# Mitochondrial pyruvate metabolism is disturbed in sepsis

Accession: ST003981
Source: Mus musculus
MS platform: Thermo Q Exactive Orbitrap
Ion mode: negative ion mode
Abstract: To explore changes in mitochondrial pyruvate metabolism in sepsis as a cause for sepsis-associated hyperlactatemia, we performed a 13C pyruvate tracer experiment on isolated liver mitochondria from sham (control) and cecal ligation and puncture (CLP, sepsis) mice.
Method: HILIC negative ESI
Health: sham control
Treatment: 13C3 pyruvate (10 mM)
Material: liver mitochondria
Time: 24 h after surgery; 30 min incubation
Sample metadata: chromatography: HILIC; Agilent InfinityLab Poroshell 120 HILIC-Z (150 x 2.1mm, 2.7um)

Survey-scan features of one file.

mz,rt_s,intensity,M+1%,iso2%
122.025,300,1.2e6,-,-
79.957,300,1.3e7,-,-
143.035,300,9.4e5,-,-
234.975,301,7.5e6,-,-
114.056,301,2.2e6,-,-
134.894,301,8.8e5,-,-
81.953,301,4.6e5,-,-
79.957,301,1.3e7,-,-
235.973,301,7.3e6,1,-
141.017,301,5.1e6,-,-
87.045,301,2.8e6,-,-
113.024,301,2.0e6,-,-
121.029,301,1.4e6,-,-
94.030,301,1.3e6,-,-
207.657,302,4.7e5,-,-
308.988,302,1.7e6,-,-
206.049,302,7.6e5,-,-
222.043,302,6.8e5,-,-
546.288,303,6.4e6,24,-
439.117,303,5.6e6,16,10
534.074,303,8.6e5,-,-
207.985,303,7.6e5,13,-
114.056,304,2.1e6,-,-
156.012,304,1.5e6,-,-
119.035,305,1.8e6,6,-
115.040,305,1.3e6,-,-
90.019,305,1.1e6,-,-
93.972,305,7.6e5,-,-
323.983,306,5.9e5,-,-
208.035,306,6.5e5,17,-
234.975,307,7.4e6,-,-
156.012,307,1.5e6,-,-
417.120,307,6.5e5,-,-
113.024,308,2.1e6,-,-
94.030,308,1.4e6,-,-
122.025,308,1.3e6,-,-
121.029,308,1.2e6,-,-
161.045,308,3.5e6,-,-
119.035,308,2.4e6,-,-
208.047,309,5.8e5,-,-
79.957,309,1.2e7,-,-
235.973,309,7.1e6,-,-
121.029,310,1.4e6,-,-
211.071,310,5.8e5,-,-
101.024,311,2.8e6,-,-
114.056,311,2.5e6,-,-
156.012,311,1.8e6,-,-
155.001,311,1.7e6,-,-
75.009,311,1.5e6,-,-
90.019,311,1.3e6,-,-
208.050,311,7.2e5,-,-
87.045,312,2.8e6,-,-
79.957,312,1.2e7,-,-
208.080,312,6.3e5,-,-
306.040,314,1.6e6,-,-
208.033,314,8.1e5,-,-
94.030,314,1.4e6,-,-
89.024,314,1.2e6,-,-
93.972,314,5.9e5,-,-
548.283,314,5.9e5,27,-
235.973,315,7.8e6,-,-
208.069,315,6.1e6,9,2
290.066,315,5.5e6,-,-
101.024,315,2.3e6,-,-
119.035,315,2.1e6,-,-
155.001,315,1.8e6,-,-
122.025,315,1.3e6,8,-
121.029,315,1.3e6,-,-
113.024,316,1.8e6,-,-
143.035,316,9.8e5,-,-
208.074,316,9.9e5,-,-
114.056,317,2.3e6,-,-
386.020,317,1.6e6,12,-
417.123,317,5.4e5,-,-
79.957,318,1.1e7,-,-
164.071,318,9.0e5,-,-
113.024,320,1.8e6,-,-
417.149,320,4.8e5,-,-
384.024,320,3.7e6,-,-
115.920,320,1.1e6,-,-
208.076,321,1.1e6,8,-
208.144,321,6.4e5,-,-
103.040,321,1.1e6,-,-
234.975,322,8.5e6,-,-
114.056,322,2.5e6,-,-
235.973,322,7.5e6,-,-
101.024,322,2.0e6,-,-
208.048,323,5.7e5,-,-
208.081,323,4.9e5,-,-
207.985,324,6.2e5,-,-
208.142,324,5.3e5,-,-
307.988,325,1.5e7,-,-
89.024,325,1.1e6,-,-
618.345,325,7.9e5,-,-
93.972,325,5.2e5,-,-
156.012,325,1.8e6,7,-
211.063,326,2.7e6,-,-
114.056,326,2.5e6,-,-
164.071,326,1.0e6,-,-
235.973,326,7.7e6,-,-
161.045,326,4.0e6,-,-
101.024,326,2.3e6,-,-
113.024,326,2.0e6,-,-
208.095,326,8.0e5,-,-
114.056,330,2.5e6,-,-
164.071,330,1.1e6,-,-
357.998,330,8.7e5,-,-
616.330,330,6.1e5,-,-
235.973,331,7.3e6,-,-
93.972,331,5.3e5,-,-
156.103,332,3.4e6,-,-
156.012,332,1.8e6,7,-
562.283,332,5.7e5,-,-
305.994,333,9.1e5,-,-
211.071,333,4.8e5,-,-
385.028,333,4.6e5,-,-
79.957,333,1.1e7,-,-
134.894,334,9.5e5,-,-
177.040,334,6.5e5,-,-
208.081,334,5.2e5,-,-
208.097,334,5.0e5,18,-
208.143,335,5.9e5,-,-
208.078,336,5.1e5,-,-
131.035,336,1.5e6,-,-
161.045,337,4.0e6,-,-
208.059,337,4.3e6,-,-
291.070,337,6.3e5,-,-
271.059,337,5.1e5,-,-
208.033,339,5.1e5,-,-
503.227,340,4.9e5,-,-
234.975,340,9.4e6,-,-
578.278,340,2.6e6,27,-
235.973,341,8.0e6,-,-
156.012,342,2.0e6,-,-
99.009,342,1.0e6,-,-
467.026,342,4.6e5,-,-
234.975,342,1.1e7,-,-
290.066,342,6.1e6,-,-
304.051,343,7.5e5,-,-
475.160,344,8.2e5,-,-
235.973,344,8.9e6,-,-
276.051,344,1.2e6,-,-
141.017,345,1.1e7,-,-
161.045,345,3.6e6,-,-
87.045,345,3.2e6,-,-
116.928,345,1.0e7,-,-
236.970,347,4.7e6,-,-
113.024,347,2.1e6,-,-
115.921,348,2.9e6,-,-
116.928,348,1.2e7,-,-
141.017,349,1.2e7,-,-
382.028,349,4.8e5,-,-
236.970,351,4.8e6,-,-
141.017,351,1.4e7,-,-
234.975,351,1.2e7,-,-
115.921,351,2.8e6,-,-
141.017,355,1.4e7,-,-
234.975,356,1.2e7,-,-
114.056,356,2.8e6,-,-
213.078,356,2.0e6,-,-
141.017,360,1.5e7,-,-
116.928,360,1.4e7,-,-
234.975,360,1.3e7,-,-
164.071,360,4.9e6,11,-
194.905,360,6.6e5,-,-
214.070,365,8.1e5,-,-
116.928,370,1.2e7,-,-
187.108,371,2.4e6,8,-
201.124,372,8.5e6,10,-
231.134,372,4.5e6,-,-
281.113,372,9.0e5,13,-
389.094,372,4.7e5,-,-
156.103,374,4.7e6,9,-
217.119,374,2.2e6,10,-
258.145,374,6.4e5,13,-
232.137,374,4.7e5,-,-
141.017,375,1.5e7,-,-
113.024,375,2.1e6,-,-
158.118,378,7.6e6,8,-
240.121,378,4.8e5,-,-
335.076,379,5.2e5,-,-
193.082,380,1.4e7,4,-
275.084,380,1.3e6,8,-
310.019,381,8.1e5,-,-
149.038,384,6.0e5,-,-
213.124,384,4.9e5,-,-
116.928,384,1.4e7,-,-
113.024,384,2.2e6,7,-
174.954,385,1.0e6,-,-
257.924,385,4.7e5,-,-
220.959,386,1.5e6,-,-
222.955,387,5.9e5,-,-
221.957,388,2.4e6,-,-
116.928,392,1.5e7,-,-
177.968,392,1.9e6,-,-
244.129,393,1.1e6,13,-
116.928,395,1.5e7,-,-
217.082,398,1.1e6,-,-
146.046,399,4.0e6,-,-
215.139,399,2.6e6,12,-
